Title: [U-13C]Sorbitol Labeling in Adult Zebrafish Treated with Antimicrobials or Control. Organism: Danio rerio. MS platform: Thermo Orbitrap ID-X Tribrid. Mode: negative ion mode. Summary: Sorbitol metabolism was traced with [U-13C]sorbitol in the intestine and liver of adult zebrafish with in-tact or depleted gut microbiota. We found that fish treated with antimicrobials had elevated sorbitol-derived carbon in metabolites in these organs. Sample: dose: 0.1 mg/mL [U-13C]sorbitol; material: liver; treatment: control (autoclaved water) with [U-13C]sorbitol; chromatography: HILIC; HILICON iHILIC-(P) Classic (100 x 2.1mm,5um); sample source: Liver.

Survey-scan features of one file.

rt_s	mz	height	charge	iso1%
573	115.040	6.1e3	-	-
573	89.025	1.1e5	-	-
573	141.020	1.2e4	-	-
573	121.031	4.2e3	-	-
573	116.035	3.1e3	-	-
574	117.019	6.2e4	-	-
574	129.019	6.4e3	-	-
575	96.970	1.5e4	-	-
575	215.032	4.4e3	-	-
575	299.026	3.1e3	-	-
576	119.947	6.4e3	-	-
576	123.989	5.3e3	-	-
576	109.041	3.3e3	-	-
577	94.981	6.3e4	-	-
577	125.900	4.9e4	-	-
577	159.066	4.7e3	-	-
577	296.051	3.2e3	-	-
577	159.030	6.5e3	-	-
577	78.959	3.9e3	-	-
577	121.031	3.8e3	-	-
577	105.019	3.0e3	-	-
578	73.030	4.0e4	-	-
578	117.019	7.8e4	1	2
578	120.038	2.5e4	-	-
578	96.970	1.7e4	-	-
578	106.041	4.9e3	-	-
578	223.020	3.5e3	-	-
578	267.072	3.4e3	-	-
579	135.030	6.6e3	-	-
579	87.045	3.0e3	-	-
579	171.066	2.9e3	-	-
580	114.936	2.8e4	-	-
580	217.003	4.4e4	-	-
580	118.993	1.3e4	-	-
580	141.020	1.3e4	-	-
580	115.040	7.6e3	-	-
580	118.051	6.5e3	-	-
580	99.020	5.5e3	-	-
580	151.043	3.6e3	-	-
581	156.991	2.8e4	-	-
581	347.059	2.2e4	1	11
581	270.101	7.5e3	1	10
581	121.039	4.1e3	-	-
581	409.051	2.8e3	-	-
581	76.970	5.4e3	-	-
581	158.046	4.2e3	-	-
581	119.032	3.6e3	-	-
582	294.179	2.8e3	-	-
582	136.863	2.8e3	-	-
583	428.059	5.9e3	1	14
583	368.038	4.8e3	-	-
583	121.031	5.2e3	-	-
583	431.034	4.2e3	-	-
583	116.929	2.8e3	-	-
584	182.989	1.1e5	-	-
584	109.041	3.8e3	-	-
584	116.072	1.4e4	-	-
584	99.006	9.7e3	-	-
585	75.009	1.0e4	-	-
585	143.991	4.1e3	-	-
586	156.991	2.9e4	-	-
586	173.424	3.1e3	-	-
586	182.989	1.0e5	-	-
586	120.038	2.9e4	-	-
586	129.019	7.3e3	-	-
586	127.015	6.7e3	-	-
586	182.012	5.0e3	-	-
586	196.938	2.8e3	-	-
588	94.981	4.8e4	-	-
588	68.996	4.4e4	-	-
588	103.040	3.1e4	-	-
588	156.998	3.2e3	-	-
588	112.052	1.2e4	-	-
589	182.013	6.0e3	-	-
589	191.019	5.2e3	-	-
589	350.040	5.7e3	-	-
589	87.003	4.5e3	-	-
589	391.054	3.9e3	-	-
589	151.043	3.5e3	-	-
590	89.025	1.1e5	1	1
590	114.936	4.9e4	-	-
590	256.236	3.6e3	-	-
590	212.834	2.9e3	-	-
591	147.030	3.3e4	-	-
591	286.060	1.6e4	1	8
591	121.031	3.4e3	1	17
591	635.143	3.1e3	-	-
593	328.059	3.8e4	1	9
593	99.007	3.6e3	-	-
593	134.894	3.3e3	-	-
593	76.520	3.2e3	-	-
593	324.094	3.1e3	-	-
593	369.072	2.8e3	-	-
594	128.035	3.1e4	-	-
594	613.161	6.9e3	-	-
594	272.088	4.5e3	-	-
594	121.031	3.1e3	-	-
594	112.052	3.1e3	-	-
594	307.076	1.1e4	-	-
595	125.900	1.0e5	-	-
595	168.043	5.2e4	-	-
595	78.959	7.3e3	-	-
595	293.177	6.1e3	1	15
597	141.014	3.5e3	-	-
597	146.026	4.1e3	-	-
597	475.112	3.4e3	-	-
597	146.040	3.3e3	-	-
598	175.047	1.8e4	-	-
598	118.993	8.2e3	-	-
598	132.041	1.3e4	-	-
598	78.959	9.0e3	-	-
599	89.025	7.0e4	-	-
600	243.083	8.6e3	1	17
600	173.423	3.1e3	-	-
600	321.087	2.9e3	-	-
600	157.125	4.3e3	-	-
601	78.959	1.1e4	-	-
601	168.029	8.2e3	-	-
601	293.099	5.4e3	-	-
602	662.103	2.0e4	1	22
602	329.112	9.2e3	-	-
603	315.081	1.7e4	-	-
603	168.028	1.6e4	-	-
603	78.959	7.2e3	-	-
603	116.072	4.2e3	-	-
603	145.052	3.8e3	-	-
604	146.052	1.4e4	-	-
604	228.049	1.4e4	1	10
604	103.041	9.7e3	-	-
604	147.043	7.4e3	-	-
604	129.039	7.2e3	-	-
604	83.026	5.2e3	-	-
604	293.101	3.1e3	1	28
604	154.063	2.9e3	-	-
604	650.216	4.6e3	-	-
604	98.025	3.6e3	-	-
605	154.027	2.9e3	-	-
605	143.108	2.8e3	-	-
606	337.063	3.5e3	-	-
606	173.057	4.9e4	1	4
606	146.026	5.1e3	-	-
606	205.037	3.6e3	-	-
606	209.041	3.3e3	-	-
607	205.035	5.9e3	-	-
607	177.040	4.7e3	-	-
607	243.012	3.6e3	-	-
607	116.935	5.1e3	-	-
608	75.009	3.2e3	-	-
609	267.072	9.1e3	1	13
609	125.024	3.2e3	-	-
609	231.023	6.3e3	-	-
610	119.037	1.3e4	-	-
610	88.004	3.0e3	-	-
612	68.996	4.5e4	-	-
612	101.024	2.0e4	-	-
613	250.030	3.7e3	-	-
613	126.031	3.5e3	-	-
613	95.025	3.1e3	-	-
613	98.025	4.1e4	1	2
613	161.045	1.5e4	-	-
613	145.014	3.0e3	-	-
614	136.863	3.3e3	-	-
615	94.981	4.5e4	-	-
615	117.019	4.2e4	-	-
615	100.004	3.2e3	-	-
615	256.238	2.8e3	-	-
615	118.993	1.2e4	-	-
615	132.868	1.0e4	-	-
615	134.894	3.5e3	-	-
616	83.025	1.9e4	-	-
616	75.009	7.3e3	-	-
616	180.031	3.2e3	-	-
616	143.108	3.0e3	-	-
616	128.011	2.8e3	-	-
617	134.865	3.8e3	-	-
618	114.936	3.0e4	-	-
618	88.040	2.4e4	-	-
618	114.019	3.5e3	-	-
618	214.033	3.0e3	-	-
618	173.424	3.0e3	-	-
618	141.021	1.1e4	-	-
619	115.040	4.1e3	-	-
619	101.061	3.0e3	-	-
620	134.866	5.7e3	-	-
620	68.996	4.1e4	-	-
620	160.061	2.8e4	1	4
620	403.556	1.2e4	2	39
620	141.013	3.9e3	-	-
620	124.041	3.4e3	-	-
621	141.018	1.6e4	-	-
621	156.998	3.0e3	-	-
621	99.020	3.0e3	-	-
622	151.044	3.1e3	-	-
623	112.052	1.0e4	-	-
623	128.010	3.6e3	-	-
623	180.030	5.9e3	-	-
624	217.003	4.1e4	-	-
624	116.072	1.1e4	-	-
624	162.040	5.4e3	-	-
624	113.000	3.9e3	-	-
